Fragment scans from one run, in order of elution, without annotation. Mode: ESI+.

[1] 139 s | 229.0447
#mz | int [%]
103.0537 | 6
115.0540 | 4
117.0692 | 3
127.0536 | 4
128.0616 | 43
129.0672 | 16
131.0477 | 10
132.0538 | 2
139.0531 | 19
140.0570 | 4
144.0561 | 2
145.0641 | 4
155.0573 | 12
156.0582 | 2
157.0645 | 100
158.0670 | 14
168.0565 | 6
171.0464 | 2
173.0594 | 10
183.0444 | 2
184.0519 | 18
185.0597 | 32
186.0621 | 5
187.0370 | 1
187.0653 | 1
195.0557 | 2
196.0582 | 1
200.0459 | 4
201.0512 | 2

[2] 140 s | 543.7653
#mz | int [%]
97.0258 | 13
107.0833 | 6
114.0909 | 6
115.0370 | 7
124.1128 | 5
126.1308 | 5
127.0368 | 21
140.1066 | 5
145.0496 | 36
145.1006 | 7
147.1159 | 5
149.0954 | 16
159.1175 | 7
161.1328 | 38
163.1088 | 8
253.1926 | 5
255.2113 | 75
256.2170 | 9
271.2076 | 5
273.2224 | 47
274.2238 | 5
275.9928 | 9
385.3130 | 14
396.3217 | 6
414.3363 | 100
415.3404 | 15
416.3521 | 30
417.3523 | 12
435.2728 | 22
436.2742 | 6
456.3475 | 6
472.2101 | 9
474.3578 | 75
475.3604 | 12
509.1513 | 7
534.7736 | 9

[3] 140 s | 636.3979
#mz | int [%]
107.0850 | 1
121.1003 | 2
131.0847 | 3
140.1065 | 2
145.0488 | 1
145.1004 | 2
147.1161 | 3
149.0956 | 13
150.0984 | 1
159.1171 | 2
161.1324 | 8
162.1315 | 2
163.1118 | 6
166.1229 | 2
173.1325 | 1
180.1378 | 2
253.1960 | 1
255.2112 | 50
256.2146 | 9
273.2220 | 8
274.2245 | 2
414.3369 | 1
435.2748 | 31
436.2791 | 8
437.2829 | 1
519.3334 | 2
547.3640 | 18
548.3684 | 6
549.3721 | 1
558.3798 | 7
559.3764 | 3
576.3906 | 100
577.3940 | 37
578.3972 | 7
618.4017 | 10
619.4053 | 4

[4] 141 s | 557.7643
#mz | int [%]
97.0283 | 3
115.0382 | 3
121.1012 | 3
127.0386 | 3
131.0844 | 8
140.1076 | 3
145.0487 | 6
145.1005 | 3
147.1170 | 3
149.0958 | 14
161.1322 | 18
162.1320 | 4
163.1113 | 8
255.2119 | 14
273.2227 | 6
414.3379 | 10
415.3398 | 3
435.2762 | 5
457.2077 | 62
457.7099 | 31
458.2112 | 11
458.7173 | 3
474.3598 | 6
479.1381 | 5
513.2531 | 5
513.7546 | 3
518.7604 | 10
519.2567 | 12
519.7584 | 6
527.7656 | 100
528.2675 | 56
528.7684 | 19
529.2731 | 5
547.3682 | 2
548.7714 | 3
549.2706 | 3

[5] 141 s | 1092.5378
#mz | int [%]
85.0261 | 1
97.0264 | 1
115.0383 | 3
127.0378 | 3
133.0493 | 2
145.0486 | 7
149.0960 | 4
163.0591 | 7
163.1121 | 2
166.1222 | 2
180.1382 | 2
241.0715 | 1
255.2112 | 8
256.2133 | 1
259.0835 | 3
273.2222 | 8
295.1040 | 4
325.1136 | 3
367.3032 | 1
385.3140 | 3
386.3151 | 1
414.3391 | 4
415.3405 | 1
435.2746 | 2
474.3601 | 2
547.3636 | 1
576.3934 | 3
636.4175 | 2
1003.5173 | 3
1004.5173 | 2
1032.5413 | 100
1033.5446 | 50
1034.5505 | 17
1035.5482 | 3
1074.5562 | 3
1075.5563 | 2

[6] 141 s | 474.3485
#mz | int [%]
105.0667 | 2
107.0845 | 3
121.1002 | 3
131.0833 | 6
133.0969 | 2
135.1158 | 2
140.1065 | 4
145.1012 | 4
147.1156 | 7
149.0956 | 24
151.1102 | 2
159.1162 | 5
161.1318 | 28
162.1302 | 5
163.1098 | 10
164.1162 | 2
166.1229 | 2
173.1297 | 3
180.1364 | 3
199.1497 | 2
213.1572 | 2
229.0453 | 3
255.2115 | 29
256.2156 | 8
273.2217 | 100
274.2264 | 19
357.2813 | 3
385.3101 | 23
386.3139 | 6
396.3276 | 15
397.3222 | 5
414.3369 | 71
415.3411 | 23
416.3463 | 4
456.3476 | 8
457.3480 | 4

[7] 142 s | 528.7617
#mz | int [%]
85.0267 | 6
97.0275 | 10
114.0901 | 8
115.0376 | 9
124.1101 | 7
126.1266 | 11
127.0378 | 12
145.0490 | 19
145.1002 | 6
147.1168 | 11
159.1167 | 5
161.1321 | 42
163.0603 | 6
255.2111 | 31
256.2152 | 6
273.2219 | 9
329.0844 | 6
358.1733 | 12
398.3421 | 8
416.3530 | 82
417.3564 | 24
447.7480 | 8
453.7451 | 6
457.2078 | 92
457.7089 | 40
458.2115 | 14
462.7528 | 18
463.2559 | 8
479.1391 | 15
519.7685 | 100
520.2680 | 68
520.7698 | 25
521.2689 | 7

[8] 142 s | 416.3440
#mz | int [%]
107.0845 | 4
114.0903 | 8
121.1003 | 3
124.1114 | 7
126.1265 | 10
133.1009 | 5
135.1164 | 5
145.1002 | 6
147.1161 | 18
149.1318 | 4
151.1118 | 3
159.1166 | 12
161.1321 | 97
162.1358 | 13
163.1107 | 5
173.1328 | 7
185.1334 | 2
187.1477 | 3
199.1478 | 5
213.1649 | 3
215.1796 | 4
255.2112 | 73
256.2149 | 14
273.2220 | 100
274.2256 | 18
398.3428 | 89
399.3448 | 25
400.3463 | 3

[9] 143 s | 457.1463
#mz | int [%]
81.0295 | 2
85.0270 | 50
86.0307 | 3
91.0380 | 4
97.0274 | 67
98.0313 | 5
99.0432 | 5
101.0225 | 1
107.0470 | 3
109.0276 | 19
115.0379 | 72
116.0417 | 2
127.0384 | 65
128.0420 | 4
133.0492 | 23
139.0399 | 2
145.0492 | 100
146.0522 | 7
149.0608 | 2
157.0495 | 2
163.0594 | 15
164.0621 | 1
169.0504 | 3
177.0552 | 2
181.0503 | 2
193.0493 | 7
199.0763 | 8
200.0770 | 3
205.0531 | 2
211.0604 | 3
223.0607 | 5
224.0628 | 2
229.0737 | 2
241.0702 | 13
259.0818 | 6
295.1032 | 5

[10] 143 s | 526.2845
#mz | int [%]
85.0276 | 6
97.0275 | 11
107.0844 | 5
114.0910 | 7
115.0384 | 10
124.1111 | 7
126.1266 | 10
127.0384 | 12
133.0485 | 6
145.0494 | 24
145.1016 | 5
147.1168 | 10
159.1161 | 5
161.1320 | 40
163.0603 | 6
255.2116 | 33
256.2146 | 6
273.2216 | 11
329.0850 | 6
358.1730 | 5
398.3433 | 8
416.3544 | 100
417.3557 | 28
435.2758 | 5
447.7472 | 8
453.7455 | 7
457.2081 | 82
457.7100 | 31
458.2128 | 6
462.7512 | 15
463.2532 | 7
479.1387 | 11
519.7682 | 88
520.2683 | 49
520.7684 | 11

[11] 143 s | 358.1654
#mz | int [%]
97.0278 | 19
98.9736 | 19
105.0676 | 11
107.0853 | 10
109.1005 | 9
121.1001 | 9
124.1128 | 9
126.1270 | 10
133.1005 | 7
135.1158 | 8
145.1003 | 8
147.1171 | 24
158.9960 | 19
159.1150 | 11
161.0096 | 10
161.1325 | 69
162.1354 | 18
173.1324 | 23
177.0090 | 17
187.1490 | 10
189.0066 | 13
191.0386 | 10
201.0081 | 35
207.0159 | 8
213.0053 | 12
219.0176 | 52
237.0287 | 100
238.0330 | 8
243.0215 | 9
255.0396 | 13
255.2113 | 38
261.0301 | 29
273.2241 | 20
279.0385 | 39
321.0479 | 8
345.0497 | 12

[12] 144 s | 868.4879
#mz | int [%]
866.4918 | 100

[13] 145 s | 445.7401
#mz | int [%]
98.0943 | 3
99.0964 | 3
121.0648 | 3
127.0328 | 3
156.0998 | 3
161.1003 | 3
161.1307 | 7
169.0538 | 4
189.0459 | 3
191.0395 | 6
191.1071 | 3
207.0574 | 7
209.0746 | 3
233.0677 | 5
244.0204 | 3
251.0806 | 7
255.2160 | 12
259.0884 | 4
273.2179 | 12
274.0431 | 4
277.0906 | 3
293.0812 | 3
303.1116 | 3
380.3366 | 3
383.2988 | 5
398.2656 | 3
398.3426 | 100
399.3049 | 3
399.3451 | 36
400.3351 | 3
400.3727 | 4
413.3157 | 3
428.3347 | 4
430.3356 | 38
431.3403 | 5
445.7463 | 29

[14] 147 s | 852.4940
#mz | int [%]
850.4982 | 100

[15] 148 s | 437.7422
#mz | int [%]
85.0305 | 24
133.0835 | 40
159.1108 | 16
174.0743 | 32
175.0879 | 19
177.1153 | 24
181.0382 | 35
189.0439 | 23
196.0833 | 18
207.0558 | 68
208.0607 | 19
218.1016 | 29
221.1340 | 20
228.0566 | 22
231.0477 | 24
233.0698 | 26
251.0822 | 78
273.2279 | 16
277.0964 | 100
321.1289 | 18
339.2186 | 17
347.1322 | 21
365.1563 | 16
398.3420 | 92
399.3499 | 24
409.1712 | 18
416.3541 | 42
417.3598 | 32

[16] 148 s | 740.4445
#mz | int [%]
97.0290 | 10
114.0889 | 8
120.0808 | 7
124.1115 | 6
126.1263 | 5
127.1140 | 6
145.0497 | 21
147.1187 | 8
159.1183 | 6
161.1312 | 8
162.1350 | 4
163.0629 | 16
180.0329 | 4
183.0077 | 4
198.0492 | 4
199.1533 | 5
229.1562 | 4
251.0903 | 5
255.2138 | 100
256.2149 | 15
260.1066 | 5
261.1255 | 4
269.1724 | 5
271.1531 | 4
273.2224 | 29
343.1718 | 4
398.3387 | 9
416.3581 | 4
430.3299 | 9
431.3463 | 4
432.1212 | 4
578.4214 | 5
597.3301 | 8
722.4538 | 41
723.4558 | 17
724.4459 | 7

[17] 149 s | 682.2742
#mz | int [%]
119.0463 | 2
145.0283 | 2
147.0447 | 8
175.0410 | 2
177.0535 | 3
179.0707 | 12
180.0739 | 2
207.0653 | 30
208.0710 | 3
221.0814 | 100
222.0843 | 11
225.0747 | 1
403.1383 | 3
623.2136 | 5
624.2240 | 2

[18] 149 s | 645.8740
#mz | int [%]
87.0460 | 5
89.0563 | 16
90.0618 | 6
120.0795 | 8
131.0690 | 12
133.0849 | 100
154.0863 | 5
165.1577 | 5
175.0926 | 8
177.1106 | 54
185.0599 | 5
207.0556 | 7
221.1393 | 9
239.1250 | 5
239.1478 | 8
242.1174 | 5
265.1663 | 5
283.1742 | 12
309.1899 | 7
328.1446 | 5
347.1563 | 5
379.9676 | 5
499.2889 | 5
622.0548 | 6
644.0228 | 19

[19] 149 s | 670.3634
#mz | int [%]
89.0543 | 31
133.0846 | 82
177.1116 | 100
178.1205 | 15
188.1019 | 36
196.0854 | 18
218.0936 | 16
221.1385 | 22
243.1175 | 16
277.1199 | 17
283.1796 | 18
327.2036 | 28
393.2056 | 16
479.2437 | 18
602.0314 | 40
611.3235 | 28
622.0342 | 31
623.0419 | 16
657.3622 | 15
667.3799 | 43
667.8675 | 63
668.3706 | 19

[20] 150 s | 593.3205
#mz | int [%]
271.1454 | 2
285.1608 | 3
301.1525 | 2
325.1524 | 2
343.1661 | 51
344.1735 | 100
345.1781 | 23
346.1831 | 3
468.2509 | 21
469.2565 | 15
470.2649 | 4
471.2621 | 1
590.4061 | 2
591.4130 | 1

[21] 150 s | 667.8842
#mz | int [%]
89.0564 | 22
113.0631 | 6
129.1029 | 6
131.0683 | 6
133.0859 | 100
134.0889 | 8
144.0819 | 12
155.0716 | 7
159.1008 | 11
166.0803 | 7
177.1132 | 59
178.1126 | 13
199.0910 | 7
201.1194 | 6
221.1415 | 23
229.0453 | 7
239.1750 | 6
255.0882 | 14
272.1299 | 6
283.1741 | 17
365.1402 | 10
391.1034 | 6
503.3419 | 7
507.2157 | 7
507.2693 | 6
507.8794 | 6
527.2354 | 7
602.0165 | 15
622.0289 | 70
623.0385 | 21
631.2794 | 6
635.3794 | 5
665.2494 | 6

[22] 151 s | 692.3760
#mz | int [%]
89.0587 | 27
133.0851 | 100
144.0752 | 29
175.0771 | 13
177.1107 | 87
188.1032 | 26
221.1407 | 41
283.1741 | 33
345.1772 | 13
396.0983 | 19
398.0944 | 47
399.0941 | 18
401.1371 | 15
416.1000 | 32
508.2144 | 37
509.2115 | 15
523.1775 | 29
526.1884 | 13
540.0117 | 23
595.3405 | 23
602.0340 | 23
622.0367 | 13
633.3044 | 49
634.3079 | 18
635.2994 | 19
648.2692 | 13
649.2647 | 12
689.3917 | 29
689.8795 | 41
690.3790 | 31

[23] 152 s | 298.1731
#mz | int [%]
108.0788 | 7
122.0945 | 9
124.0769 | 10
126.0909 | 24
132.0829 | 5
134.0963 | 9
138.0906 | 6
148.0782 | 9
152.0706 | 18
160.0776 | 6
166.0856 | 70
178.0855 | 24
180.1024 | 15
197.1055 | 5
198.1178 | 12
199.1205 | 16
210.1224 | 5
211.1232 | 23
212.1301 | 28
213.1395 | 41
224.1413 | 6
225.1386 | 30
226.1438 | 10
227.1556 | 11
252.1207 | 5
257.1298 | 7
267.1518 | 8
269.1302 | 7
270.1387 | 16
271.1463 | 19
272.1524 | 39
273.1591 | 8
283.1387 | 6
285.1596 | 100
286.1644 | 19
287.1687 | 5

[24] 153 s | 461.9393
#mz | int [%]
87.0463 | 10
89.0439 | 5
89.0587 | 43
102.0674 | 12
102.0889 | 7
109.0961 | 5
115.0740 | 6
121.0620 | 6
131.0730 | 8
133.0860 | 100
134.0909 | 8
137.0574 | 5
146.0956 | 12
157.0948 | 12
159.0976 | 11
177.1097 | 24
191.0866 | 9
223.0589 | 6
225.0499 | 5
237.0534 | 7
249.0385 | 6
251.0821 | 5
263.0767 | 9
277.0945 | 11
319.1473 | 5
340.2279 | 6
344.1610 | 5
460.2728 | 8

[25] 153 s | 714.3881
#mz | int [%]
89.0589 | 5
119.0463 | 2
133.0852 | 23
144.0762 | 7
147.0441 | 7
166.0864 | 6
175.0381 | 5
175.0967 | 3
177.0499 | 3
177.1127 | 16
179.0714 | 4
188.0994 | 3
207.0670 | 23
210.1163 | 3
221.1362 | 8
251.0922 | 100
252.0964 | 14
265.1630 | 2
287.1508 | 3
306.1608 | 3
403.1298 | 3
437.2299 | 2
525.2893 | 2
622.0333 | 2
653.2327 | 3
657.3981 | 2
711.4006 | 6
711.9022 | 7
712.2964 | 8
712.4039 | 4

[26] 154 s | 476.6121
#mz | int [%]
80.0547 | 5
89.0582 | 44
94.0749 | 4
102.0648 | 6
117.0931 | 4
121.0646 | 4
124.0815 | 6
133.0859 | 100
134.0926 | 4
135.1012 | 5
159.0882 | 4
159.1049 | 6
159.1228 | 6
161.1317 | 5
163.0259 | 7
166.0898 | 5
174.0727 | 5
176.0979 | 4
177.1133 | 52
178.1000 | 4
188.1063 | 5
189.0206 | 4
196.0833 | 4
207.0578 | 5
221.1380 | 14
233.0694 | 6
239.1467 | 6
251.0836 | 11
261.1270 | 6
262.1251 | 6
283.1746 | 5
321.1230 | 7
339.2147 | 4
363.2286 | 4
391.2086 | 5
437.2411 | 4

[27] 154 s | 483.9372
#mz | int [%]
87.0374 | 6
89.0586 | 33
124.0804 | 5
131.0693 | 9
133.0566 | 5
133.0856 | 100
134.0862 | 6
177.1134 | 52
181.0429 | 6
199.0941 | 6
207.0542 | 6
217.1084 | 6
221.1379 | 9
251.0810 | 14
257.0482 | 5
283.1758 | 6
287.1436 | 6
305.1543 | 8
309.1902 | 5
331.1665 | 9
349.1892 | 9
375.2072 | 5
391.1892 | 5
393.2097 | 15
437.2386 | 24
481.2621 | 25

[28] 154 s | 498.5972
#mz | int [%]
89.0594 | 20
133.0853 | 93
138.0326 | 25
144.0791 | 26
152.0590 | 18
166.0948 | 23
177.1128 | 79
182.0610 | 25
188.1077 | 16
189.0449 | 27
207.0543 | 62
218.0992 | 24
221.1367 | 37
233.0691 | 59
251.0816 | 100
277.0980 | 100
283.1771 | 17
321.1175 | 23
365.1537 | 25
437.2331 | 20
479.2415 | 18
481.2459 | 20
496.5979 | 65
496.9383 | 51

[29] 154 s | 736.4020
#mz | int [%]
89.0580 | 14
131.0686 | 11
133.0592 | 11
133.0856 | 100
144.0764 | 39
166.0905 | 28
177.1120 | 80
188.1030 | 33
210.1131 | 13
221.1365 | 30
222.1477 | 11
224.1462 | 10
265.1631 | 11
283.1742 | 16
287.1436 | 14
303.1488 | 10
393.2079 | 11
430.3326 | 35
435.2284 | 13
479.2566 | 10
525.3033 | 10
611.3174 | 10
622.0322 | 12
657.3710 | 10
733.4188 | 37
733.9064 | 56
734.4139 | 20

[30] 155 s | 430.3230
#mz | int [%]
100.0732 | 4
107.0838 | 3
110.0626 | 3
114.0900 | 3
117.0713 | 2
121.0626 | 5
128.0701 | 100
129.0743 | 3
135.1174 | 3
140.1052 | 11
145.1012 | 2
147.1168 | 8
151.1150 | 3
156.1000 | 16
157.1034 | 3
158.1160 | 4
159.1197 | 4
161.1342 | 29
162.1385 | 10
164.1054 | 3
173.1326 | 3
175.1463 | 3
185.1338 | 4
203.1817 | 3
227.1825 | 4
255.2093 | 14
256.2141 | 6
265.1111 | 2
269.1931 | 3
273.2257 | 23
274.2215 | 3
300.1080 | 2
313.0790 | 3
383.2999 | 2
412.3281 | 7
428.3152 | 4

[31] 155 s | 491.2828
#mz | int [%]
80.0533 | 4
89.0581 | 44
102.0660 | 10
111.0760 | 6
113.0586 | 8
117.0897 | 6
131.0707 | 9
133.0847 | 100
134.0908 | 6
139.0527 | 4
147.0386 | 4
147.0766 | 6
152.0622 | 5
174.0773 | 6
177.1110 | 40
178.1174 | 5
195.1263 | 5
199.0926 | 7
207.0531 | 5
221.1375 | 8
233.0753 | 5
239.1522 | 8
243.1221 | 8
255.2252 | 5
277.0991 | 7
281.2248 | 7
283.1743 | 7
284.0913 | 4
299.2389 | 8
305.1594 | 4
321.1268 | 5
391.1884 | 4
437.2273 | 4
463.2466 | 4
474.3612 | 17
480.2359 | 4

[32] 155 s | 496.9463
#mz | int [%]
89.0580 | 37
102.0652 | 11
124.0800 | 11
131.0701 | 7
133.0849 | 100
175.0964 | 13
177.1129 | 70
178.1124 | 6
199.0992 | 8
207.0544 | 11
221.1348 | 11
243.1216 | 11
251.0802 | 19
277.1000 | 9
283.1777 | 12
305.1595 | 9
331.1695 | 8
349.1838 | 22
375.1992 | 14
391.1959 | 7
393.2107 | 24
435.2204 | 9
437.2375 | 23
438.2428 | 8
463.2503 | 8
479.2510 | 11
481.2554 | 26

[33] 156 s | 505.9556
#mz | int [%]
87.0422 | 7
89.0592 | 44
102.0691 | 4
113.0607 | 4
115.0740 | 4
117.0904 | 4
120.0768 | 5
131.0707 | 5
133.0851 | 100
134.0901 | 5
139.0500 | 4
159.0963 | 4
174.0715 | 6
177.1131 | 48
195.1234 | 5
196.0847 | 4
199.0937 | 7
207.0539 | 9
221.1400 | 16
222.1432 | 7
233.0739 | 4
239.1496 | 5
251.0768 | 4
255.2072 | 5
265.1698 | 6
277.0956 | 9
287.1384 | 5
309.0882 | 8
321.1261 | 7
327.0867 | 5
331.1660 | 5
347.1675 | 4
393.2239 | 4
435.2296 | 6
437.2412 | 5
479.2501 | 4

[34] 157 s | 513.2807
#mz | int [%]
89.0583 | 19
102.0661 | 8
115.0770 | 8
133.0857 | 100
134.0888 | 7
144.0761 | 16
177.1123 | 84
188.1048 | 7
207.0544 | 10
218.0998 | 7
221.1397 | 24
251.0830 | 11
277.0970 | 11
287.1454 | 7
305.1600 | 11
331.1711 | 10
347.1693 | 8
349.1848 | 25
375.2068 | 6
391.1921 | 7
393.2145 | 14
394.2152 | 8
435.2223 | 7
437.2395 | 16
438.2380 | 7
481.2652 | 27
513.2813 | 14

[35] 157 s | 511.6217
#mz | int [%]
87.0440 | 10
89.0585 | 28
102.0674 | 7
107.0480 | 6
117.0888 | 6
124.0795 | 9
133.0844 | 100
134.0882 | 6
146.0909 | 8
177.1134 | 59
190.1215 | 6
199.0943 | 9
221.1378 | 14
243.1163 | 7
251.0804 | 7
283.1740 | 8
287.1468 | 6
349.1870 | 18
367.1461 | 19
393.2099 | 23
416.3448 | 6
435.2197 | 7
437.2414 | 15
463.2515 | 7
481.2679 | 18

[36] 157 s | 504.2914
#mz | int [%]
89.0568 | 31
91.0630 | 3
102.0647 | 6
103.0720 | 3
111.0732 | 4
115.0769 | 6
117.0899 | 5
121.0997 | 3
131.0558 | 6
133.0861 | 100
139.0715 | 4
152.0533 | 3
166.0858 | 5
177.1116 | 55
178.1171 | 7
199.0986 | 3
209.0878 | 3
217.1111 | 4
221.1378 | 10
223.1201 | 3
233.0694 | 4
239.1546 | 6
243.1227 | 3
263.1155 | 4
273.2253 | 6
277.0997 | 10
315.0966 | 4
345.1464 | 7
347.1434 | 5
347.1668 | 5
349.1759 | 4
375.1845 | 5
419.2210 | 4
479.2480 | 3
481.2713 | 5
502.2748 | 4

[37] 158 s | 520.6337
#mz | int [%]
87.0426 | 8
89.0585 | 44
102.0669 | 9
107.0487 | 13
115.0725 | 8
117.0895 | 7
133.0855 | 100
134.0901 | 8
152.0589 | 4
159.0997 | 6
161.1281 | 4
166.0884 | 4
174.0741 | 5
175.0941 | 6
177.1129 | 52
178.1174 | 5
188.0732 | 8
196.0857 | 4
221.1372 | 8
236.1074 | 15
239.1513 | 5
240.1136 | 4
251.0833 | 6
273.1631 | 8
283.1767 | 4
287.1443 | 4
294.1129 | 32
311.1403 | 4
347.1667 | 4
398.2449 | 7
400.1559 | 16
416.3439 | 4
419.2324 | 5
437.2390 | 4
481.2583 | 4
518.2936 | 5

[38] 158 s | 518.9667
#mz | int [%]
87.0419 | 9
89.0582 | 41
102.0668 | 10
107.0712 | 3
113.0540 | 4
115.0724 | 4
117.0913 | 7
131.0671 | 7
133.0857 | 100
134.0873 | 7
137.0597 | 3
159.1008 | 3
175.0998 | 3
177.1119 | 46
178.1136 | 3
180.1028 | 4
188.1023 | 3
195.1240 | 5
196.0869 | 3
207.0551 | 3
221.1411 | 12
233.0684 | 5
239.1486 | 5
243.1237 | 3
251.0871 | 3
277.0970 | 6
283.1811 | 4
294.1122 | 5
311.1456 | 3
347.1707 | 4
349.1684 | 3
391.1922 | 3
416.3495 | 5
419.2264 | 3
435.2135 | 4
481.2651 | 4

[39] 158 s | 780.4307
#mz | int [%]
87.0412 | 9
89.0600 | 35
102.0672 | 10
111.0712 | 6
117.0881 | 12
133.0854 | 100
134.0867 | 11
144.0726 | 9
166.0888 | 16
175.0984 | 10
177.0509 | 12
177.1104 | 85
178.1182 | 12
188.0714 | 6
199.0948 | 11
207.0668 | 14
211.1059 | 6
221.0797 | 22
221.1371 | 32
232.1303 | 8
249.0847 | 6
251.1634 | 6
265.1636 | 8
283.1835 | 12
284.1781 | 8
309.1953 | 6
369.1304 | 6
408.1331 | 8
463.2511 | 7
523.2727 | 8
534.1595 | 6
622.0424 | 9
658.3591 | 6
728.4125 | 7
777.4214 | 7
778.4140 | 7

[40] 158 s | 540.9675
#mz | int [%]
89.0589 | 22
133.0853 | 100
144.0779 | 29
166.0924 | 17
174.0709 | 13
175.0935 | 11
177.1124 | 67
178.1136 | 10
182.0605 | 15
188.1044 | 29
196.0881 | 14
207.0547 | 17
218.0981 | 13
221.1393 | 33
233.0690 | 11
240.1144 | 13
243.1195 | 12
251.0822 | 33
277.0975 | 21
283.1761 | 11
331.1775 | 10
540.9647 | 49

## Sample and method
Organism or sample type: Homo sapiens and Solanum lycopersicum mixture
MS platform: maXis
Preparation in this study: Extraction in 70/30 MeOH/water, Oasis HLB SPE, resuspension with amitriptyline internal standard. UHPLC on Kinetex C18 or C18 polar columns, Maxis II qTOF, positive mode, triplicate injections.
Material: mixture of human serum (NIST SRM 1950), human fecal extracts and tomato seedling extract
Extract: 70/30 methanol/water, SPE Oasis HLB
Serum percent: 25
Project: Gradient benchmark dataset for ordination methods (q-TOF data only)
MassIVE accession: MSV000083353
